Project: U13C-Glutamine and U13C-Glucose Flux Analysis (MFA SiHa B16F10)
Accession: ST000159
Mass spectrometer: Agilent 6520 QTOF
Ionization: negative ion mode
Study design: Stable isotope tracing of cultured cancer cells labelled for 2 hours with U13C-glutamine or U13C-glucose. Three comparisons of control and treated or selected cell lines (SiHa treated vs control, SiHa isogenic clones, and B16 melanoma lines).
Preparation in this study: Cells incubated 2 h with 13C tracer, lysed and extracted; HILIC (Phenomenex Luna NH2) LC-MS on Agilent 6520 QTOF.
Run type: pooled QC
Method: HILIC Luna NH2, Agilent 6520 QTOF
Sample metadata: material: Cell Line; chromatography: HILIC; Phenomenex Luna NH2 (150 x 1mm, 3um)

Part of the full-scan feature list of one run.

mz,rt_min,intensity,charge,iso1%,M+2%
261.075,17.60,3.6e3,-,-,-
534.809,17.60,2.0e3,-,-,-
196.913,17.61,3.7e3,-,-,-
271.099,17.61,2.3e3,-,-,-
208.072,17.61,1.6e3,-,-,-
353.859,17.61,1.4e3,-,-,-
128.037,17.61,1.3e3,-,-,-
350.857,17.63,3.5e3,1,27,-
146.043,17.63,1.6e3,-,-,-
261.125,17.63,1.3e3,-,-,-
192.951,17.63,1.3e3,-,-,-
248.060,17.63,1.2e3,-,-,-
229.049,17.65,3.7e3,-,-,-
214.921,17.65,2.3e3,-,-,-
176.930,17.66,2.8e3,-,-,-
146.039,17.66,1.5e3,-,-,-
461.291,17.66,1.1e3,-,-,-
176.898,17.68,3.7e3,-,-,-
176.983,17.68,3.2e3,-,-,-
116.931,17.68,3.1e3,-,-,-
304.085,17.68,3.1e3,-,-,-
254.960,17.68,2.9e3,-,-,-
186.976,17.68,2.2e3,-,-,-
211.917,17.68,1.2e3,-,-,-
362.053,17.70,2.5e3,-,-,-
374.863,17.70,1.1e3,-,-,-
350.862,17.71,2.6e3,-,-,-
211.080,17.71,1.2e3,-,-,-
358.883,17.71,1.2e3,-,-,-
305.086,17.73,2.1e3,-,-,-
271.093,17.73,2.1e3,-,-,-
364.891,17.73,1.5e3,-,-,-
192.956,17.73,1.4e3,-,-,-
332.867,17.75,1.5e3,-,-,-
255.235,17.75,1.4e3,-,-,-
447.279,17.75,1.2e3,-,-,-
259.926,17.76,1.4e3,-,-,-
286.075,17.78,1.4e3,-,-,-
236.870,17.78,1.2e3,-,-,-
98.954,17.80,2.3e3,-,-,-
